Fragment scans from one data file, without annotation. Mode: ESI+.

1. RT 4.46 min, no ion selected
184.1000	100

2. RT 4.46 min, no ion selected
346.3000	100

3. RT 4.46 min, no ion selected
627.5000	100

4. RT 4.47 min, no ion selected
649.5000	100

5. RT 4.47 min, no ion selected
184.1000	100

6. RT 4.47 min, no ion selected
623.5000	100

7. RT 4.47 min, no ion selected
570.6000	100

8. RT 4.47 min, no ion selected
184.1000	100

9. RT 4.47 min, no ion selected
603.5000	100

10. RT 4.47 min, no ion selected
184.1000	100

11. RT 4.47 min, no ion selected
575.5000	100

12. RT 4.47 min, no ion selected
346.3000	100

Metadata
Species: Mus musculus
MS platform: Agilent 6460 QQQ
Sample: metabolite timing: added before incubation; treatment: MED1 low-complexity domain with 150 nM RNA; material: liver metabolite extract with MED1 condensates; fraction: condensate; method: standard dilution 1 in 300; extract: no heat step
Title: Biomolecular condensates create phospholipid-enriched microenvironments (Part 6)
Accession: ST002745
